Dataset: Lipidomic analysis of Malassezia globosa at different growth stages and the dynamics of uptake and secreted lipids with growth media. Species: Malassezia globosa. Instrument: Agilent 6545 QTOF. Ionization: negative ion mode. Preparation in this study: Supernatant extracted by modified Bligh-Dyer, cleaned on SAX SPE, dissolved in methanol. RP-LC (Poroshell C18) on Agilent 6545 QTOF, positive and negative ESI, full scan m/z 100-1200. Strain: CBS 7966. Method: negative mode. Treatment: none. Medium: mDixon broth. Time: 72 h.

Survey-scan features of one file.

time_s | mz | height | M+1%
1281 | 239.060 | 3.6e3 | -
1282 | 457.300 | 6.1e3 | -
1282 | 429.268 | 4.5e3 | 30
1282 | 657.395 | 6.3e3 | 46
1282 | 1440.193 | 5.1e3 | 117
1282 | 761.600 | 2.6e3 | -
1282 | 417.323 | 3.7e3 | -
1282 | 459.315 | 3.1e3 | -
1282 | 219.049 | 3.1e3 | -
1282 | 565.380 | 2.4e3 | 51
1283 | 233.009 | 2.6e3 | -
1283 | 187.004 | 2.4e3 | -
1283 | 204.997 | 4.4e3 | -
1283 | 473.313 | 4.4e3 | -
1298 | 1671.400 | 1.2e4 | 138
1298 | 1670.400 | 3.6e3 | -
1301 | 239.060 | 1.3e4 | -
1301 | 165.041 | 9.1e3 | 18
1301 | 313.079 | 6.7e3 | 30
1301 | 1833.434 | 4.0e3 | 139
1301 | 149.010 | 2.8e3 | -
1301 | 1020.715 | 2.6e3 | 63
1302 | 240.061 | 2.5e3 | -
1302 | 223.029 | 7.2e3 | -
1304 | 103.002 | 2.8e3 | -
1306 | 489.313 | 3.6e3 | -
1308 | 515.323 | 4.0e3 | -
1308 | 1642.351 | 2.5e3 | 116
1308 | 1527.355 | 2.5e3 | -
1309 | 1528.356 | 3.9e3 | 103
1313 | 485.317 | 3.0e3 | -
1316 | 514.326 | 2.8e3 | -
1323 | 417.323 | 5.2e3 | -
1323 | 219.049 | 4.9e3 | -
1323 | 428.272 | 2.6e3 | -
1323 | 1440.192 | 4.2e3 | -
1323 | 1500.160 | 3.4e3 | 123
1323 | 456.303 | 3.3e3 | -
1323 | 1786.179 | 3.0e3 | 65
1324 | 457.300 | 1.5e4 | 27
1324 | 459.315 | 5.7e3 | -
1324 | 1442.191 | 3.9e3 | -
1324 | 445.318 | 3.7e3 | -
1324 | 1561.125 | 3.2e3 | 91
1324 | 1845.147 | 2.4e3 | 97
1324 | 429.268 | 9.4e3 | 26
1324 | 204.001 | 2.7e3 | -
1324 | 290.055 | 2.6e3 | -
1325 | 657.395 | 2.0e4 | 42
1325 | 761.600 | 5.1e3 | 63
1325 | 1441.191 | 4.4e3 | -
1325 | 1277.102 | 2.7e3 | 109
1325 | 297.048 | 2.6e3 | -
1325 | 204.997 | 4.9e3 | -
1325 | 565.380 | 4.2e3 | 57
1325 | 1782.182 | 3.3e3 | 149
1325 | 1502.158 | 3.3e3 | 79
1325 | 1443.189 | 2.9e3 | -
1325 | 1560.126 | 2.5e3 | -
1325 | 1721.214 | 2.4e3 | 138
1325 | 1439.192 | 2.8e3 | -
1326 | 1844.147 | 3.0e3 | -
1326 | 291.051 | 2.9e3 | -
1326 | 187.003 | 2.9e3 | -
1327 | 233.009 | 2.5e3 | -
1330 | 165.041 | 9.6e3 | -
1330 | 1912.451 | 3.1e3 | -
1330 | 239.060 | 1.1e4 | 21
1331 | 313.079 | 6.6e3 | 32
1331 | 223.029 | 6.4e3 | 21
1331 | 1907.453 | 3.2e3 | 137
1331 | 1057.725 | 2.9e3 | 83
1331 | 1744.419 | 3.6e3 | -
1331 | 1745.418 | 1.1e4 | 143
1344 | 1602.377 | 4.4e3 | 100
1344 | 514.326 | 2.4e3 | -
1345 | 1601.375 | 2.6e3 | -
1345 | 1716.369 | 2.5e3 | 112
1347 | 143.901 | 2.5e3 | -
1352 | 515.323 | 3.6e3 | -
1353 | 487.310 | 4.1e4 | -
1354 | 488.313 | 1.3e4 | -
1356 | 485.317 | 3.1e3 | -
1358 | 1094.236 | 2.7e3 | 89
1358 | 1981.473 | 2.5e3 | 171
1359 | 1094.735 | 2.7e3 | 64
1359 | 1093.734 | 2.4e3 | -
1360 | 239.060 | 1.2e4 | 21
1360 | 165.041 | 1.2e4 | -
1360 | 313.079 | 7.8e3 | -
1360 | 149.010 | 2.4e3 | -
1361 | 1749.446 | 3.4e3 | 149
1361 | 1603.374 | 2.4e3 | -
1362 | 761.600 | 8.0e3 | 54
1362 | 223.029 | 7.2e3 | 25
1362 | 1818.440 | 6.0e3 | -
1362 | 290.055 | 3.8e3 | -
1362 | 1833.486 | 3.5e3 | 141
1362 | 1706.442 | 3.1e3 | 126
1362 | 218.053 | 3.0e3 | -
1362 | 233.009 | 2.5e3 | -
1362 | 1819.439 | 1.7e4 | 150
1362 | 429.268 | 6.7e3 | -
1362 | 1791.439 | 4.0e3 | 150
1362 | 187.004 | 3.2e3 | -
1362 | 1722.214 | 2.8e3 | 121
1362 | 1784.181 | 3.8e3 | 80
1363 | 291.051 | 4.3e3 | -
1363 | 204.000 | 3.1e3 | -
1363 | 456.303 | 2.9e3 | -
1363 | 457.300 | 1.2e4 | 28
1363 | 565.380 | 3.9e3 | 55
1363 | 134.894 | 2.6e3 | -
1363 | 1502.157 | 2.4e3 | 83
1363 | 204.997 | 6.1e3 | -
1363 | 1783.181 | 4.2e3 | -
1364 | 219.049 | 5.6e3 | -
1364 | 417.323 | 4.8e3 | 38
1364 | 1724.213 | 3.1e3 | 93
1364 | 297.048 | 3.3e3 | -
1364 | 657.395 | 1.7e4 | 48
1365 | 445.319 | 3.3e3 | -
1366 | 459.315 | 4.9e3 | -
1376 | 1790.388 | 2.4e3 | 116
1377 | 1675.394 | 2.8e3 | 118
1377 | 1679.392 | 3.4e3 | -
1380 | 515.323 | 3.3e3 | -
1382 | 103.002 | 3.5e3 | -
1383 | 165.041 | 8.1e3 | 20
1383 | 239.060 | 9.8e3 | 20
1383 | 223.029 | 6.0e3 | -
1384 | 313.080 | 5.3e3 | -
1384 | 1130.745 | 2.9e3 | 78
1389 | 514.326 | 2.4e3 | -
1390 | 1892.457 | 2.7e3 | -
1390 | 1893.455 | 7.1e3 | 146
1395 | 458.312 | 2.9e3 | -
1395 | 657.395 | 1.8e4 | 50
1396 | 761.600 | 8.1e3 | -
1396 | 291.051 | 7.4e3 | -
1396 | 204.997 | 6.2e3 | -
1396 | 458.305 | 4.6e3 | -
1396 | 456.303 | 4.1e3 | -
1396 | 445.318 | 3.5e3 | -
1396 | 204.000 | 3.4e3 | -
1397 | 429.268 | 9.3e3 | 26
1397 | 219.049 | 8.1e3 | -
1397 | 565.380 | 5.6e3 | 43
1397 | 290.055 | 4.6e3 | -
1397 | 105.017 | 3.1e3 | -
1397 | 529.464 | 2.9e3 | 34
1397 | 762.602 | 5.7e3 | -
1397 | 239.060 | 5.4e3 | -
1397 | 218.053 | 4.1e3 | -
1397 | 145.049 | 2.9e3 | -
1398 | 187.003 | 3.0e3 | -
1398 | 191.001 | 2.4e3 | -
1398 | 457.300 | 1.5e4 | -
1398 | 223.029 | 5.9e3 | -
1398 | 473.313 | 6.4e3 | -
1398 | 297.048 | 3.4e3 | -
1399 | 428.272 | 2.8e3 | -
1399 | 501.362 | 3.5e3 | 42
1399 | 763.602 | 2.7e3 | -
1399 | 417.323 | 5.0e3 | 32
1400 | 459.315 | 5.4e3 | -
1400 | 460.316 | 2.8e3 | -
1401 | 458.317 | 3.1e3 | -
1405 | 1750.413 | 3.7e3 | -
1406 | 1752.411 | 4.5e3 | -
1406 | 1865.407 | 3.3e3 | 84
1407 | 223.029 | 5.3e3 | 21
1407 | 1751.413 | 5.0e3 | -
1407 | 1753.412 | 3.6e3 | 73
1407 | 239.060 | 8.6e3 | 24
1407 | 1864.408 | 2.4e3 | -
1407 | 165.041 | 6.8e3 | 15
1407 | 313.079 | 4.8e3 | -
1415 | 1967.474 | 5.7e3 | 147
1417 | 514.326 | 2.4e3 | -
1421 | 132.923 | 3.4e3 | -
1422 | 486.313 | 1.9e4 | -
1423 | 461.312 | 3.0e3 | 36
1426 | 458.315 | 2.9e3 | -
1427 | 763.601 | 3.1e3 | -
1428 | 218.053 | 5.8e3 | -
1428 | 458.308 | 3.3e3 | -
1428 | 204.997 | 6.7e3 | -
1428 | 290.055 | 5.1e3 | -
1428 | 165.041 | 2.4e4 | 14
1429 | 239.060 | 2.9e4 | 22
1429 | 313.079 | 1.8e4 | 32
1429 | 219.049 | 9.3e3 | -
1429 | 456.303 | 3.5e3 | -
1429 | 187.004 | 2.8e3 | -
1429 | 223.029 | 1.6e4 | 25
1429 | 457.300 | 1.2e4 | -
1429 | 429.268 | 6.7e3 | -
1429 | 145.049 | 5.0e3 | -
1429 | 565.380 | 4.6e3 | 47
